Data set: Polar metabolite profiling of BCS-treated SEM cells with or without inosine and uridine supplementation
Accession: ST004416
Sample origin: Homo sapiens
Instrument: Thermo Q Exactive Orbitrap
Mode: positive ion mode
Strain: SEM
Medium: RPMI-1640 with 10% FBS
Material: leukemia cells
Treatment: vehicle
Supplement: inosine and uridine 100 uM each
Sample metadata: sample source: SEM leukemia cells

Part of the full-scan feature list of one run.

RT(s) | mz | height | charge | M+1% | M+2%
617 | 276.071 | 6.4e5 | - | - | -
617 | 249.108 | 6.2e5 | - | - | -
617 | 260.076 | 6.2e5 | - | - | -
617 | 366.066 | 5.0e5 | - | - | -
617 | 195.077 | 4.8e5 | - | - | -
617 | 339.103 | 4.6e5 | - | - | -
617 | 247.093 | 4.3e5 | - | - | -
617 | 185.092 | 4.2e5 | - | - | -
617 | 167.082 | 3.8e5 | - | - | -
617 | 214.071 | 3.1e5 | - | - | -
617 | 405.113 | 3.1e5 | - | - | -
617 | 242.066 | 2.7e5 | - | - | -
617 | 364.097 | 2.5e5 | - | - | -
617 | 547.000 | 2.3e5 | - | - | -
617 | 258.061 | 2.3e5 | - | - | -
617 | 285.071 | 2.1e5 | - | - | -
617 | 436.108 | 1.7e5 | - | - | -
617 | 451.119 | 1.3e5 | - | - | -
617 | 288.071 | 1.3e5 | - | - | -
617 | 390.103 | 1.3e5 | - | - | -
617 | 168.066 | 1.1e5 | - | - | -
617 | 129.066 | 1.0e5 | - | - | -
617 | 124.039 | 1.0e5 | - | - | -
617 | 216.087 | 9.9e4 | - | - | -
617 | 567.969 | 9.7e4 | - | - | -
617 | 190.071 | 9.6e4 | - | - | -
617 | 429.040 | 8.3e4 | - | - | -
617 | 708.487 | 8.1e4 | - | - | -
617 | 142.050 | 7.9e4 | - | - | -
617 | 137.071 | 7.2e4 | - | - | -
618 | 184.066 | 4.8e5 | - | - | -
618 | 551.953 | 2.1e5 | - | - | -
618 | 130.123 | 8.2e4 | - | - | -
618 | 175.148 | 7.7e4 | - | - | -
618 | 182.081 | 7.4e4 | - | - | -
618 | 130.086 | 6.8e4 | - | - | -
619 | 102.128 | 5.6e5 | - | - | -
619 | 364.067 | 3.0e5 | - | - | -
619 | 589.010 | 1.7e5 | - | - | -
619 | 303.047 | 1.7e5 | - | - | -
619 | 149.060 | 7.1e4 | - | - | -
619 | 242.175 | 6.5e4 | - | - | -
619 | 358.367 | 5.9e4 | - | - | -
621 | 293.050 | 1.0e5 | - | - | -
621 | 128.143 | 8.2e4 | - | - | -
621 | 314.146 | 7.5e4 | - | - | -
621 | 346.057 | 7.3e4 | - | - | -
621 | 236.057 | 6.8e4 | - | - | -
621 | 164.055 | 6.0e4 | - | - | -
622 | 381.082 | 7.7e5 | - | - | -
622 | 214.091 | 4.8e5 | - | - | -
622 | 398.073 | 1.8e5 | - | - | -
622 | 310.076 | 1.1e5 | - | - | -
622 | 178.071 | 7.7e4 | - | - | -
622 | 745.992 | 6.3e4 | - | - | -
623 | 328.087 | 2.7e5 | - | - | -
623 | 280.066 | 1.7e5 | - | - | -
623 | 384.083 | 9.1e4 | - | - | -
623 | 292.066 | 8.7e4 | - | - | -
623 | 399.104 | 8.7e4 | - | - | -
623 | 335.072 | 7.5e4 | - | - | -
623 | 447.075 | 7.1e4 | - | - | -
623 | 403.118 | 6.7e4 | - | - | -
623 | 140.034 | 6.6e4 | - | - | -
623 | 300.092 | 5.6e4 | - | - | -
624 | 243.026 | 1.4e5 | - | - | -
624 | 156.102 | 8.2e4 | - | - | -
624 | 172.116 | 7.6e4 | - | - | -
624 | 350.326 | 7.4e4 | - | - | -
625 | 246.985 | 6.8e5 | - | - | -
625 | 371.315 | 8.1e4 | - | - | -
625 | 308.061 | 7.0e4 | - | - | -
625 | 502.244 | 6.9e4 | - | - | -
625 | 165.018 | 5.7e4 | - | - | -
626 | 391.044 | 3.0e5 | - | - | -
626 | 387.034 | 2.9e5 | - | - | -
626 | 477.369 | 6.5e4 | - | - | -
628 | 184.065 | 2.7e5 | - | - | -
628 | 247.056 | 2.5e5 | - | - | -
628 | 744.082 | 9.0e4 | - | - | -
628 | 202.035 | 8.9e4 | - | - | -
628 | 431.079 | 7.9e4 | - | - | -
628 | 72.044 | 6.7e4 | - | - | -
628 | 370.097 | 6.6e4 | - | - | -
628 | 134.118 | 6.1e4 | - | - | -
628 | 169.086 | 5.5e4 | - | - | -
628 | 268.103 | 4.9e4 | - | - | -
629 | 213.098 | 7.4e5 | - | - | -
629 | 319.113 | 2.5e5 | - | - | -
629 | 249.071 | 1.4e5 | - | - | -
629 | 485.054 | 7.6e4 | - | - | -
630 | 172.061 | 9.4e4 | - | - | -
630 | 200.165 | 9.1e4 | - | - | -
630 | 386.037 | 8.4e4 | - | - | -
630 | 129.102 | 7.0e4 | - | - | -
630 | 518.257 | 6.6e4 | - | - | -
630 | 328.109 | 5.9e4 | - | - | -
630 | 254.084 | 5.3e4 | - | - | -
630 | 506.257 | 5.2e4 | - | - | -
630 | 183.102 | 5.0e4 | - | - | -
631 | 365.069 | 9.3e5 | - | - | -
631 | 360.113 | 9.1e5 | 1 | 12 | -
631 | 307.066 | 6.6e5 | 1 | 16 | -
631 | 88.112 | 2.3e5 | - | - | -
631 | 381.042 | 2.0e5 | - | - | -
631 | 375.053 | 7.6e4 | - | - | -
631 | 458.307 | 6.7e4 | - | - | -
632 | 205.082 | 1.3e5 | - | - | -
632 | 463.089 | 8.9e4 | - | - | -
632 | 155.082 | 5.1e4 | - | - | -
632 | 409.016 | 4.7e4 | - | - | -
633 | 463.071 | 1.0e5 | - | - | -
635 | 526.432 | 7.4e4 | - | - | -
635 | 524.125 | 6.8e4 | - | - | -
636 | 287.087 | 2.1e5 | - | - | -
636 | 158.045 | 1.4e5 | - | - | -
636 | 386.092 | 1.3e5 | - | - | -
636 | 329.047 | 9.6e4 | - | - | -
636 | 387.064 | 8.1e4 | - | - | -
636 | 269.077 | 7.9e4 | - | - | -
636 | 488.125 | 6.4e4 | - | - | -
637 | 475.069 | 1.6e5 | - | - | -
637 | 631.170 | 1.5e5 | - | - | -
637 | 350.156 | 7.8e4 | - | - | -
637 | 196.982 | 6.9e4 | - | - | -
637 | 424.156 | 6.6e4 | - | - | -
637 | 444.067 | 5.8e4 | - | - | -
638 | 363.151 | 1.9e5 | - | - | -
638 | 469.000 | 9.0e4 | - | - | -
638 | 205.155 | 6.8e4 | - | - | -
639 | 343.053 | 4.0e5 | - | - | -
639 | 263.050 | 7.5e4 | - | - | -
639 | 435.075 | 6.2e4 | - | - | -
639 | 152.071 | 6.2e4 | - | - | -
640 | 463.996 | 7.0e4 | - | - | -
640 | 248.983 | 6.6e4 | - | - | -
640 | 135.102 | 6.1e4 | - | - | -
640 | 213.039 | 5.5e4 | - | - | -
642 | 257.077 | 8.8e5 | - | - | -
642 | 321.092 | 8.1e5 | - | - | -
642 | 289.055 | 8.1e5 | - | - | -
642 | 232.081 | 6.3e5 | - | - | -
642 | 319.077 | 5.3e5 | - | - | -
642 | 275.087 | 5.2e5 | - | - | -
642 | 239.066 | 5.0e5 | - | - | -
642 | 296.097 | 4.8e5 | - | - | -
642 | 171.077 | 4.7e5 | - | - | -
642 | 243.144 | 4.2e5 | - | - | -
642 | 303.082 | 3.5e5 | - | - | -
642 | 185.092 | 3.5e5 | - | - | -
642 | 404.025 | 3.1e5 | - | - | -
642 | 426.068 | 2.4e5 | - | - | -
642 | 470.114 | 1.9e5 | - | - | -
642 | 484.276 | 1.6e5 | - | - | -
642 | 173.056 | 1.3e5 | - | - | -
642 | 256.175 | 1.2e5 | - | - | -
642 | 106.086 | 1.0e5 | - | - | -
642 | 113.023 | 9.9e4 | - | - | -
642 | 265.055 | 9.3e4 | - | - | -
642 | 312.114 | 8.3e4 | - | - | -
642 | 88.039 | 8.2e4 | - | - | -
642 | 222.112 | 7.3e4 | - | - | -
642 | 188.128 | 7.2e4 | - | - | -
642 | 314.146 | 7.1e4 | - | - | -
642 | 434.093 | 7.1e4 | - | - | -
642 | 524.106 | 7.0e4 | - | - | -
642 | 237.196 | 6.7e4 | - | - | -
642 | 323.060 | 6.4e4 | - | - | -
642 | 388.253 | 6.4e4 | - | - | -
642 | 233.065 | 6.2e4 | - | - | -
642 | 101.060 | 6.1e4 | - | - | -
643 | 299.037 | 9.9e4 | - | - | -
643 | 542.117 | 9.5e4 | - | - | -
643 | 442.099 | 6.5e4 | - | - | -
643 | 384.295 | 6.3e4 | - | - | -
643 | 189.196 | 5.8e4 | - | - | -
644 | 447.018 | 8.1e5 | 1 | 14 | -
644 | 482.997 | 1.5e5 | - | - | -
644 | 461.996 | 1.5e5 | - | - | -
644 | 408.006 | 8.6e4 | - | - | -
644 | 189.051 | 7.2e4 | - | - | -
645 | 181.008 | 5.4e5 | - | - | -
645 | 462.992 | 4.3e5 | - | - | -
645 | 330.029 | 3.0e5 | - | - | -
645 | 446.022 | 2.2e5 | - | - | -
645 | 334.984 | 1.4e5 | - | - | -
645 | 409.059 | 1.2e5 | - | - | -
645 | 268.967 | 6.2e4 | - | - | -
646 | 404.103 | 9.9e4 | - | - | -
646 | 329.032 | 7.9e4 | - | - | -
647 | 368.082 | 9.6e5 | - | - | -
647 | 319.076 | 9.6e5 | - | - | -
647 | 257.076 | 9.3e5 | - | - | -
647 | 296.097 | 8.9e5 | - | - | -
647 | 239.066 | 7.6e5 | - | - | -
647 | 275.087 | 7.1e5 | - | - | -
647 | 171.076 | 6.3e5 | - | - | -
647 | 288.071 | 5.9e5 | - | - | -
647 | 350.071 | 5.7e5 | - | - | -
647 | 184.065 | 5.7e5 | - | - | -
